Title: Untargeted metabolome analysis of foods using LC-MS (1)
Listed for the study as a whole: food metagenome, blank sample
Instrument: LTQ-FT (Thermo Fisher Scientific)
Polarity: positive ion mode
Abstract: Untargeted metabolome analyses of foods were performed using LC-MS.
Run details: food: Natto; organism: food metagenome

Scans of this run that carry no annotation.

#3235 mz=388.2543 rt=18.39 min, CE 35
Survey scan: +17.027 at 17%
x 129.057; intensity 4 | x 130.010; intensity 9 | x 146.920; intensity 25 | x 163.029; intensity 4 | x 187.143; intensity 3 | x 197.064; intensity 5 | x 203.163; intensity 19 | x 204.105; intensity 16 | x 207.260; intensity 3 | x 208.040; intensity 4 | x 225.082; intensity 27 | x 240.101; intensity 4 | x 242.063; intensity 100 | x 242.989; intensity 3 | x 258.252; intensity 4 | x 260.185; intensity 5 | x 272.955; intensity 3 | x 275.154; intensity 7 | x 286.353; intensity 3 | x 306.711; intensity 6 | x 324.736; intensity 4 | x 335.370; intensity 3 | x 342.302; intensity 4 | x 352.224; intensity 10 | x 353.328; intensity 49 | x 370.169; intensity 34 | x 371.279; intensity 32 | x 378.852; intensity 10

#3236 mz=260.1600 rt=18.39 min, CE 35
x 142.914; intensity 1 | x 146.845; intensity 2 | x 197.250; intensity 2 | x 242.206; intensity 100 | x 243.167; intensity 89 | x 251.042; intensity 16 | x 252.207; intensity 2 | x 254.213; intensity 4

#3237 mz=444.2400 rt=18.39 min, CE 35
x 172.832; intensity 2 | x 183.139; intensity 5 | x 185.105; intensity 3 | x 203.006; intensity 24 | x 214.003; intensity 4 | x 217.205; intensity 1 | x 218.156; intensity 2 | x 224.113; intensity 5 | x 225.188; intensity 8 | x 228.143; intensity 4 | x 241.948; intensity 32 | x 244.999; intensity 4 | x 257.044; intensity 3 | x 271.841; intensity 9 | x 325.263; intensity 4 | x 357.218; intensity 2 | x 377.429; intensity 1 | x 413.810; intensity 2 | x 426.272; intensity 100 | x 427.240; intensity 43 | x 431.899; intensity 2

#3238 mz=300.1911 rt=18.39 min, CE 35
x 172.066; intensity 2 | x 183.055; intensity 12 | x 187.151; intensity 100 | x 211.095; intensity 83 | x 260.279; intensity 1 | x 268.047; intensity 1 | x 279.205; intensity 2 | x 282.255; intensity 7 | x 283.313; intensity 3 | x 291.005; intensity 8

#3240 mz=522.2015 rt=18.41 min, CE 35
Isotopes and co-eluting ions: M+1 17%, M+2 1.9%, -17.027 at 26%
x 240.265; intensity 6 | x 258.063; intensity 3 | x 325.037; intensity 32 | x 326.067; intensity 39 | x 332.316; intensity 10 | x 343.230; intensity 8 | x 344.088; intensity 11 | x 355.061; intensity 4 | x 357.240; intensity 5 | x 370.111; intensity 3 | x 374.310; intensity 3 | x 376.183; intensity 7 | x 394.721; intensity 7 | x 423.347; intensity 4 | x 427.667; intensity 4 | x 432.762; intensity 3 | x 441.798; intensity 4 | x 454.516; intensity 4 | x 460.156; intensity 3 | x 461.667; intensity 5 | x 463.070; intensity 3 | x 473.967; intensity 7 | x 486.258; intensity 11 | x 487.450; intensity 34 | x 488.115; intensity 100 | x 504.408; intensity 23 | x 505.267; intensity 45 | x 505.970; intensity 87

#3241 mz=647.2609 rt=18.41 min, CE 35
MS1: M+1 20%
x 215.953; intensity 7 | x 240.060; intensity 6 | x 258.126; intensity 16 | x 276.285; intensity 4 | x 372.261; intensity 14 | x 387.324; intensity 8 | x 409.075; intensity 4 | x 445.507; intensity 6 | x 455.182; intensity 4 | x 465.235; intensity 4 | x 466.259; intensity 23 | x 473.433; intensity 9 | x 483.255; intensity 82 | x 484.183; intensity 9 | x 500.782; intensity 28 | x 501.449; intensity 37 | x 502.327; intensity 6 | x 519.314; intensity 43 | x 524.761; intensity 4 | x 576.367; intensity 4 | x 577.226; intensity 6 | x 582.487; intensity 5 | x 594.278; intensity 15 | x 611.150; intensity 15 | x 612.107; intensity 21 | x 628.779; intensity 5 | x 629.420; intensity 100 | x 630.369; intensity 30

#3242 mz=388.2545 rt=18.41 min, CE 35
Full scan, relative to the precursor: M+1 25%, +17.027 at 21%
x 129.064; intensity 10 | x 129.991; intensity 5 | x 147.126; intensity 17 | x 188.124; intensity 2 | x 203.138; intensity 13 | x 204.152; intensity 12 | x 208.033; intensity 6 | x 225.135; intensity 25 | x 226.213; intensity 3 | x 229.958; intensity 3 | x 240.175; intensity 3 | x 242.034; intensity 100 | x 254.176; intensity 4 | x 257.308; intensity 5 | x 258.233; intensity 4 | x 260.130; intensity 3 | x 275.193; intensity 10 | x 303.241; intensity 3 | x 324.868; intensity 5 | x 334.873; intensity 4 | x 352.200; intensity 4 | x 353.364; intensity 59 | x 361.757; intensity 5 | x 370.122; intensity 34 | x 371.238; intensity 28 | x 372.201; intensity 3 | x 376.687; intensity 6 | x 379.047; intensity 11

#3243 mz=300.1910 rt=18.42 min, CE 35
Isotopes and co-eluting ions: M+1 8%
x 183.069; intensity 14 | x 187.109; intensity 100 | x 211.102; intensity 62 | x 213.205; intensity 1 | x 255.102; intensity 1 | x 256.058; intensity 2 | x 282.071; intensity 7 | x 283.156; intensity 4 | x 290.971; intensity 6 | x 291.871; intensity 3

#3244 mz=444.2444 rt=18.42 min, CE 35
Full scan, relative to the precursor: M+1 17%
x 185.072; intensity 2 | x 197.190; intensity 4 | x 199.207; intensity 1 | x 203.144; intensity 62 | x 214.143; intensity 5 | x 217.070; intensity 2 | x 224.197; intensity 5 | x 225.190; intensity 1 | x 242.238; intensity 36 | x 244.163; intensity 7 | x 282.088; intensity 2 | x 298.248; intensity 2 | x 312.327; intensity 2 | x 325.055; intensity 2 | x 327.183; intensity 3 | x 328.248; intensity 3 | x 338.676; intensity 1 | x 356.433; intensity 2 | x 362.321; intensity 2 | x 385.078; intensity 1 | x 400.291; intensity 2 | x 408.396; intensity 3 | x 409.415; intensity 2 | x 413.838; intensity 2 | x 426.224; intensity 100 | x 427.250; intensity 60 | x 434.988; intensity 6 | x 435.926; intensity 2

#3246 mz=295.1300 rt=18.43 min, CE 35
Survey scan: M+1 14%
x 119.955; intensity 73 | x 130.060; intensity 9 | x 147.996; intensity 95 | x 154.167; intensity 1 | x 166.078; intensity 4 | x 201.982; intensity 2 | x 212.007; intensity 1 | x 215.051; intensity 2 | x 215.996; intensity 1 | x 230.013; intensity 11 | x 231.265; intensity 1 | x 249.183; intensity 20 | x 250.147; intensity 1 | x 256.877; intensity 5 | x 259.171; intensity 4 | x 260.029; intensity 12 | x 264.944; intensity 8 | x 268.275; intensity 1 | x 269.203; intensity 2 | x 277.082; intensity 97 | x 277.854; intensity 31 | x 280.094; intensity 2 | x 281.218; intensity 1 | x 283.273; intensity 2 | x 286.064; intensity 100 | x 286.807; intensity 20 | x 289.088; intensity 1

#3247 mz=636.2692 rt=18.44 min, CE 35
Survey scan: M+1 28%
x 215.862; intensity 2 | x 244.293; intensity 9 | x 245.194; intensity 11 | x 288.947; intensity 2 | x 290.262; intensity 3 | x 305.187; intensity 6 | x 324.997; intensity 100 | x 349.037; intensity 7 | x 400.158; intensity 4 | x 455.150; intensity 3 | x 465.379; intensity 5 | x 467.706; intensity 8 | x 486.929; intensity 53 | x 490.301; intensity 6 | x 505.005; intensity 4 | x 513.463; intensity 7 | x 516.401; intensity 6 | x 519.116; intensity 4 | x 532.176; intensity 3 | x 535.396; intensity 4 | x 560.946; intensity 3 | x 567.732; intensity 6 | x 590.471; intensity 3 | x 600.406; intensity 4 | x 605.042; intensity 4 | x 617.602; intensity 8 | x 618.342; intensity 32 | x 619.221; intensity 4

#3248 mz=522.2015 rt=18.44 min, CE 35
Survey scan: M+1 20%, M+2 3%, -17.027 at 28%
x 319.229; intensity 2 | x 324.987; intensity 10 | x 325.915; intensity 23 | x 342.963; intensity 10 | x 343.867; intensity 2 | x 348.206; intensity 3 | x 354.775; intensity 9 | x 360.437; intensity 2 | x 361.220; intensity 5 | x 373.103; intensity 2 | x 376.205; intensity 3 | x 391.238; intensity 2 | x 417.147; intensity 5 | x 432.256; intensity 2 | x 433.249; intensity 2 | x 434.153; intensity 3 | x 442.303; intensity 3 | x 451.280; intensity 2 | x 458.309; intensity 3 | x 459.161; intensity 3 | x 465.756; intensity 5 | x 474.325; intensity 4 | x 479.242; intensity 2 | x 487.866; intensity 100 | x 505.277; intensity 51 | x 506.007; intensity 49 | x 510.789; intensity 4 | x 513.712; intensity 3
